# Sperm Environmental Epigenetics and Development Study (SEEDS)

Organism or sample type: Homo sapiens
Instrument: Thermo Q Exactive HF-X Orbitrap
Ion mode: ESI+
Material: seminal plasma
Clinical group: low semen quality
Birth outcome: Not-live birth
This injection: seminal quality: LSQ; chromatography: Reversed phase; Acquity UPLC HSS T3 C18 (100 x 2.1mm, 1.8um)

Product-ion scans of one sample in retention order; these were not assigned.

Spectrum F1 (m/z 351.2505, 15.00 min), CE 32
340.9684:11 333.2378:18 323.9524:18 322.9550:100 319.2201:25 305.9421:12 304.9418:79 274.9830:19 234.9022:10 221.8843:11 220.8847:73 219.8764:16 218.8692:80 203.8794:13 202.8730:80 201.8658:15 84.9382:14 80.9482:12

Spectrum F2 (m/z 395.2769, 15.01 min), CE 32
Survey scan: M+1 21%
395.2717:100 155.2224:3 132.5963:3 114.3470:2 80.9471:5 64.1727:2

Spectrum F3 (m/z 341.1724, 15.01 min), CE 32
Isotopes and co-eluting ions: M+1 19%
341.1720:100 309.2115:1

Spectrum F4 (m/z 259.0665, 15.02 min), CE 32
245.0501:100 244.9316:10 230.9584:32 227.0446:16 226.9625:8 219.8734:11 218.8694:25 215.0405:88 213.9599:10 212.9457:61 201.0201:8 197.0296:15 194.9343:10 185.0311:21 167.0199:10 139.0735:9 84.9596:41 80.9477:13

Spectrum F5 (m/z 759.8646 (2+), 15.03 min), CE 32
920.8411:9 757.8676:21 612.8956:6 600.8942:8 599.8933:28 598.8911:100 597.9012:8 596.8969:18 584.9011:7 453.9289:11 440.9183:6 439.9158:28 437.9192:5 435.9213:11 405.8743:12 397.9059:6 307.8022:6 291.8046:6

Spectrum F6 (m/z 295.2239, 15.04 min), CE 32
281.9123:32 280.8415:29 277.2171:36 268.9052:48 266.8242:100 263.1405:27 254.8886:43 251.8690:24 250.8947:72 248.9038:25 236.8759:90 226.8937:29 208.8850:81 195.8780:33 190.8733:53 84.9599:37 72.9374:26 54.9379:27

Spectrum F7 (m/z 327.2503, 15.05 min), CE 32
313.2092:8 298.9549:4 292.9631:4 250.9988:5 174.9931:24 109.0268:16 98.9842:100 82.9452:4 80.9481:14

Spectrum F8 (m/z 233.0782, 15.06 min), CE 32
233.0765:19 219.0641:5 219.0287:23 205.0090:13 201.0449:100 191.0586:15 189.0161:8 187.0021:5 183.0341:6 173.0487:77 173.0146:4 156.9900:3 155.0386:27 127.0074:4 100.9908:10 99.0807:10 84.9599:20 56.9657:5

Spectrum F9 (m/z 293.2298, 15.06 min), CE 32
290.9615:14 265.8235:34 264.8260:46 248.9053:24 234.8944:20 220.8835:100 219.8761:21 218.8668:61 203.8799:19 202.8733:44 201.8672:22 176.2174:14 113.0804:14 102.9481:15 95.0682:27 84.9600:17 84.9378:19 80.9480:23

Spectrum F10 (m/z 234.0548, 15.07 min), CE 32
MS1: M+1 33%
220.0283:16 219.9744:11 206.9287:17 202.0488:50 192.0640:14 174.0523:34 173.0477:12 156.0402:10 145.0494:100 142.9794:25 102.9482:14 99.0438:15 90.9480:17 84.9604:17 80.9489:10 72.9373:24 71.9292:12 55.9349:13

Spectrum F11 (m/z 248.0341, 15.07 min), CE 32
220.9065:60 220.0239:38 216.0142:72 202.8945:45 186.0026:40 185.9053:36 168.8801:38 159.0663:100 149.1332:37 146.9752:41 135.1167:64 121.1017:79 107.0853:43 99.0803:75 95.0855:42 93.0693:60 80.9479:52 72.9369:39

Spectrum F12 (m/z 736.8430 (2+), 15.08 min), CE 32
599.8878:31 598.8919:98 596.8956:21 440.9186:19 439.9150:100 437.9206:17 435.9227:21 405.8764:16 397.9087:19 380.7322:13 377.8727:16 323.8369:13 297.8181:14 159.0407:12 154.6317:11

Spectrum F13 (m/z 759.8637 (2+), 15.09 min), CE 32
920.8439:9 757.8698:18 612.8959:7 600.8920:6 599.8917:28 598.8909:100 597.9050:8 596.8970:17 584.9040:7 538.8710:5 453.9270:11 440.9193:5 439.9159:26 437.9224:5 435.9209:10 405.8738:12 397.9054:5 291.8067:6

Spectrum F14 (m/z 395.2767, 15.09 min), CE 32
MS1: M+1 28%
395.2774:100 80.9476:1

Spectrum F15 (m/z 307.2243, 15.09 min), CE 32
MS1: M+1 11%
307.2225:100 302.8085:1 292.9540:1 278.8486:3 252.2588:1 242.9031:2 226.8483:1 222.8800:2 220.8775:4 218.8659:2 218.1019:1 204.8706:2 203.8766:1 202.8730:3 84.9605:1 80.9472:3 72.9369:1

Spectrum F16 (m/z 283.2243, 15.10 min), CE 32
283.2235:100 265.2517:6 251.1822:8 149.1328:9 135.1174:10 123.1181:6 121.1019:9 109.1015:13 97.1018:7 97.0649:8 95.0859:16 93.0702:5 84.9597:10 83.0862:13 81.0701:14 80.9481:6 69.0701:14 57.0705:12

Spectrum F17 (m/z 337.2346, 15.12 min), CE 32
337.2380:100 335.1595:10 322.9159:12 319.1931:26 308.9709:31 308.8959:13 290.9634:32 258.8615:13 242.9045:11 234.9008:10 220.8836:49 219.8740:19 218.8681:57 208.8843:16 202.8743:42 201.8643:12 190.8727:10 189.0049:10

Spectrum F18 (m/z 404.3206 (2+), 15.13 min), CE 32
540.3772:8 404.3188:6 269.2671:11 268.2629:100 241.2345:7 240.2319:92 213.0783:7 186.0847:7 185.0811:7 157.0136:7 132.6444:6 130.0216:6 129.0193:16 120.1007:9 110.3558:6 109.2524:5 102.0916:43 80.9481:16

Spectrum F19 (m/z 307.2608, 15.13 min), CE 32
307.2580:100 292.9662:4 279.1441:6 278.8506:8 261.1375:16 242.9059:6 222.8824:11 221.8818:7 220.8830:21 219.8728:5 218.8692:8 204.8735:9 203.8773:5 202.8736:15 84.9604:6 84.9386:4 80.9480:13 51.9404:7

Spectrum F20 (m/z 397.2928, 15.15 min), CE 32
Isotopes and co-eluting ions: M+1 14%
397.2936:100 315.6572:1 144.8374:1 91.0538:1 82.9430:1 80.9480:3 72.0485:1

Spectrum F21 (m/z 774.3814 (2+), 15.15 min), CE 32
917.8541:18 916.8477:26 771.8538:11 758.8729:16 757.8674:32 743.8802:11 612.8977:14 599.8979:29 598.8925:100 596.9007:17 584.9105:19 453.9234:12 440.9178:10 439.9179:45 437.9185:11 435.9193:13 405.8733:13 291.8072:10

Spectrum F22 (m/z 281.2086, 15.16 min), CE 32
267.0056:48 238.8962:72 208.8837:82 197.8938:53 180.8887:80 165.0915:80 109.1013:55 95.0858:90 85.1010:35 84.9605:51 81.0707:60 80.9480:100 71.0862:55 69.0705:44 57.0706:46

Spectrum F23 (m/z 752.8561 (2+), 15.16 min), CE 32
814.7669:11 711.8134:14 600.8907:13 599.8939:36 598.8906:100 584.8851:11 552.8627:8 538.8743:9 453.9300:9 440.9208:8 439.9172:62 435.9242:12 397.8974:12 380.7438:10 307.7987:9 302.7949:10 291.8080:9 279.8075:9

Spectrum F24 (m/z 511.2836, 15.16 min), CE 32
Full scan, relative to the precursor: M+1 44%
142.9386:100 80.9482:4

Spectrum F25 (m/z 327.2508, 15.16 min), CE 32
327.2521:100 313.2094:2 310.9757:2 251.0024:2 174.9910:6 109.0268:2 98.9842:29 82.9450:2 80.9479:5

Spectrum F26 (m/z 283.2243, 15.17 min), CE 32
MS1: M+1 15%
283.2229:100 265.2529:1 251.1766:1 247.2407:1 135.1158:1 109.1010:1 100.9404:1 97.1015:1 95.0852:1 84.9599:1 83.0848:1 81.0695:1 80.9480:1 71.0856:1 71.0488:1 69.0696:1

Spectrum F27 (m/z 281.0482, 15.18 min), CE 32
281.0498:93 226.8905:78 221.1528:48 220.9139:45 208.8824:100 180.8893:88 165.0912:58 123.1176:57 109.1016:61 95.0855:75 82.9445:53 80.9474:53 57.0703:84 54.0049:37

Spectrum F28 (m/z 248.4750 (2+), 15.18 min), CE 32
227.4521:49 220.9060:98 217.0155:18 216.0152:32 206.9770:21 202.9861:63 202.8949:100 189.0205:22 188.9680:83 184.8849:27 174.9013:27 170.9584:36 159.0651:40 156.8907:22 152.9466:18 99.0805:73 90.9869:21 80.9479:32

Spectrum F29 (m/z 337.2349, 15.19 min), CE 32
335.1656:10 322.9167:14 308.9829:45 308.8983:16 290.9655:42 258.8629:15 230.8704:13 220.8848:61 219.8738:18 218.8679:100 216.8882:13 208.8857:22 203.8817:12 202.8734:57 201.8654:15 190.8734:17 83.0856:10 67.9353:10

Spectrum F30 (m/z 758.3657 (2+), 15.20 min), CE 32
918.8337:17 917.8430:14 916.8492:12 755.8784:12 612.8990:9 600.8949:7 599.8920:36 598.8911:100 597.8991:12 596.8959:52 594.9010:8 584.9119:10 453.9286:12 439.9161:30 437.9182:13 435.9202:13 405.8738:16 291.8061:9

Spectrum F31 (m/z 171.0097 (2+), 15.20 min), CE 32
157.0180:80 156.9630:18 138.9522:11 136.9355:8 126.9524:7 124.9708:10 124.9375:8 110.9570:100 108.9414:77 106.9574:19 96.9413:9 95.9334:24 92.9461:12 89.0712:25 79.9385:7 78.9310:11 74.9311:25 72.0446:13

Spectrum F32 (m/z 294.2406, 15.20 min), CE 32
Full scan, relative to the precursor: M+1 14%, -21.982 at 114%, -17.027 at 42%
294.2436:100 268.9026:8 266.8258:19 265.8267:7 254.8876:4 250.8940:8 248.9009:7 248.8156:4 236.8786:11 221.8853:7 219.8691:6 208.8846:10 203.8736:5 158.9648:4 94.9604:3 84.9589:5 80.9476:6 72.9378:5

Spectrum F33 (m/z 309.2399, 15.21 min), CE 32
294.9542:39 280.8440:20 262.8912:70 236.8759:31 226.8898:17 224.8750:29 222.8998:17 221.1503:38 218.8674:32 208.8830:100 206.8667:33 191.8794:28 190.8718:47 111.0412:22 84.9594:26 84.9378:25 80.9478:39 72.9367:54

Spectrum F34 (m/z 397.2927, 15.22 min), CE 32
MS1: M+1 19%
397.2955:100 340.2810:1 273.0832:1 157.1559:1 151.0267:1 100.1116:1 80.9477:3 69.0454:1

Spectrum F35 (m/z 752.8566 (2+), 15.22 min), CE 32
814.7806:7 758.8521:11 757.8657:10 711.8118:9 600.8864:8 599.8857:29 598.8931:100 584.8931:9 552.8665:10 453.9162:9 440.9194:15 439.9139:51 435.9183:9 397.9124:8 380.7370:8 307.8029:7 302.7990:9 295.8026:8

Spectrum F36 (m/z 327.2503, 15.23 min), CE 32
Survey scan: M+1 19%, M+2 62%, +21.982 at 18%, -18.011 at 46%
327.2520:100 313.2045:3 298.9536:2 251.0010:2 238.2423:2 220.8666:2 174.9926:11 140.9035:2 98.9842:47 89.0592:2 82.9451:3 80.9478:9

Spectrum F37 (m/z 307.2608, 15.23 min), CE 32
278.8466:51 260.8365:29 242.9012:32 222.8801:70 221.8794:35 220.8766:100 219.8670:26 218.8649:70 207.8256:24 204.8720:58 203.8695:47 202.8694:79 200.9748:22 120.1372:29 84.9588:31 80.9471:83

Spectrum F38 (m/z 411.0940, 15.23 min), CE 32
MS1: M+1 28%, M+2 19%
411.0929:100 194.1688:4 166.2026:3 80.9478:8 72.9244:4

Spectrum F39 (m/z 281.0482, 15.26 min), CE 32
263.2394:27 238.8932:33 226.8902:53 225.8863:31 208.8836:100 208.7942:30 180.8860:56 165.0915:53 123.0825:26 99.0432:40 97.1011:44 95.0856:59 84.9594:35 80.9478:37 69.0696:41

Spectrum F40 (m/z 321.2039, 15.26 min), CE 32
306.9407:100 289.1800:75 222.8855:100 206.8889:60 204.8736:61 146.9609:36 145.0164:38 96.9837:39

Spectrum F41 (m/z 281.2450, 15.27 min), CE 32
281.2455:100 250.1767:9 238.8934:8 226.8922:7 225.8893:5 224.8788:5 208.8826:9 180.8869:14 165.0903:8 123.1154:7 99.0440:7 95.0864:6 84.9594:5 83.0856:6 81.0699:7 80.9479:7 69.0696:6 57.0699:10

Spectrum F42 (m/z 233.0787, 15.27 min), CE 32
233.0759:22 219.0645:5 219.0288:22 205.0093:12 201.0451:100 191.0594:16 189.0171:8 187.0016:5 183.0346:6 174.9990:5 173.0486:80 173.0143:5 155.0383:26 154.9337:5 100.9909:9 99.0801:10 84.9596:22 56.9654:6

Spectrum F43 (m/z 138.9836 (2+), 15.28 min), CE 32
272.9778:85 255.7783:93 242.5483:85 241.7130:84 173.3094:88 170.6686:89 160.1591:100 153.8155:85 151.8407:98 127.8907:90 121.0241:90 120.9511:89 103.6781:85 102.6845:91 89.3873:89 87.7638:85 66.7546:88 62.4465:83

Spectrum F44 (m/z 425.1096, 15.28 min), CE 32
425.1046:100 423.2500:8 388.9001:6 365.1939:87 281.1364:16 207.0625:7 80.9483:15

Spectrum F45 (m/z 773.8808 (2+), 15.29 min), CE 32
1075.8002:9 917.8388:15 916.8470:30 771.8658:14 758.8676:16 757.8704:38 612.8969:17 599.8947:24 598.8919:100 597.8898:9 596.8934:23 594.8975:9 584.9046:22 440.9125:9 439.9141:48 437.9177:10 405.8763:11 291.8074:10

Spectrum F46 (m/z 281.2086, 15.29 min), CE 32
238.8970:77 226.8907:60 224.8818:40 218.7448:36 208.8837:97 180.8883:100 165.0912:51 156.1832:37 123.1156:46 121.1010:36 95.0856:49 85.0285:46 83.0857:47 80.9480:99 69.0703:56 55.9858:36

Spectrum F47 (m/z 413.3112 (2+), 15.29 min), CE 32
526.5620:9 523.5904:9 404.3081:19 347.7527:8 301.1408:100 189.0167:24 183.5002:8 171.0049:13 170.3420:8 141.6452:8 126.9604:9 91.0543:14 84.2808:8 82.2507:9 80.9480:20 70.6585:7 63.5135:7

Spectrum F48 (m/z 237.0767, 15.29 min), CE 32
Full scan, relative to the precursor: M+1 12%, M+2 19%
226.0763:10 224.9602:12 224.0652:100 208.0704:25 205.9922:24 197.9265:20 195.9112:14 180.9261:15 149.0584:21 143.1495:8 99.0805:23 80.9478:12

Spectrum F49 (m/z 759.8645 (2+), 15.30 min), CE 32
920.8358:12 757.8667:19 600.8931:6 599.8931:32 598.8911:100 597.8990:8 596.8961:17 584.9003:6 538.8696:6 453.9304:11 440.9176:5 439.9164:25 437.9179:5 435.9213:10 405.8743:12 397.9039:5 307.8019:5 291.8059:6

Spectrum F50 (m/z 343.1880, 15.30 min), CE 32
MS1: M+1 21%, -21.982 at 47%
338.3124:34 302.8036:55 294.9556:39 283.2635:72 240.2307:100 221.9783:32 80.9476:59

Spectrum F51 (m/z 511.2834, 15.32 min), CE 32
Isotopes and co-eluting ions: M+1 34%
142.9386:100 80.9478:5 64.9066:2

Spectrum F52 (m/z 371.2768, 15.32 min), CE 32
371.2742:100 355.0707:14 339.0746:5 335.8941:4 322.9535:21 312.2977:9 310.9341:10 304.9413:17 286.9297:4 285.0097:25 268.9754:5 220.8857:10 218.8693:10 202.8737:15 91.0575:13 80.9480:8 73.0469:15 67.9346:4

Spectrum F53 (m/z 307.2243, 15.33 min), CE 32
307.2275:100 278.8504:9 260.8369:6 222.8831:11 221.8848:6 220.8795:16 219.8729:5 218.8678:13 216.8832:4 204.8716:8 203.8774:6 202.8731:10 102.9489:4 84.9380:4 80.9473:13 72.9300:4

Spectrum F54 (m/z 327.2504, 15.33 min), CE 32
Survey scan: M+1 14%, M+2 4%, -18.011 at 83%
327.2509:100 313.2078:1 174.9924:2 98.9843:7 80.9481:1

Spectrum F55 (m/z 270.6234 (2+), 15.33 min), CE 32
497.1969:16 480.1926:22 479.1872:100 344.1975:12 343.1945:67 257.0354:11 255.9724:16 228.9450:11 224.9536:12 218.8915:13 210.9724:11 210.9359:46 200.8971:9 192.9588:9 183.9120:9 182.9419:8 154.9417:11 136.9319:14

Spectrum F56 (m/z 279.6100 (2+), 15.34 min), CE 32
496.1685:7 265.9416:8 265.0252:8 251.0745:8 247.0142:10 235.0102:17 217.0017:13 215.9545:7 208.8835:7 186.9906:9 149.0235:100 123.1178:8 109.1012:11 95.0857:20 84.9601:8 81.0701:21 80.9484:8 67.0546:10

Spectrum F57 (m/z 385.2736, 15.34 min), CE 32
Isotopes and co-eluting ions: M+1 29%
159.1170:21 147.1178:21 145.1011:30 143.0856:19 133.1015:34 131.0860:58 129.0709:20 121.1019:21 119.0857:64 117.0701:38 107.0857:48 105.0700:70 95.0855:56 93.0701:94 91.0544:96 81.0700:69 79.0544:100 67.0544:95

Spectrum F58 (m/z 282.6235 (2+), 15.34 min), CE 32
504.1955:22 503.1856:100 368.1972:12 367.1961:67 302.7749:12 300.0582:13 265.2552:11 251.1790:10 250.1776:90 154.9442:10 136.9328:19 109.1017:15 95.0857:30 89.0596:14 81.0698:10 71.0859:10 69.0703:13 57.0702:10

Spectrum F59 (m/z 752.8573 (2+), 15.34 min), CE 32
758.8581:11 757.8576:18 711.8267:15 621.7804:8 600.8953:8 599.8959:31 598.8912:100 596.8959:18 584.8998:19 552.8502:10 453.9195:9 439.9144:58 437.9195:8 435.9216:10 405.8779:11 397.9042:8 380.7332:10 111.7307:9

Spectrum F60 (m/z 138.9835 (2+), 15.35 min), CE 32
268.3321:99 256.4882:100 242.7455:87 240.8491:84 221.9561:91 215.4203:82 207.8338:88 206.5276:83 144.4399:97 129.8855:83 115.5105:84 114.0086:85 105.7711:95 97.3511:86 93.8457:96 86.1110:87 83.1422:88 79.0063:83
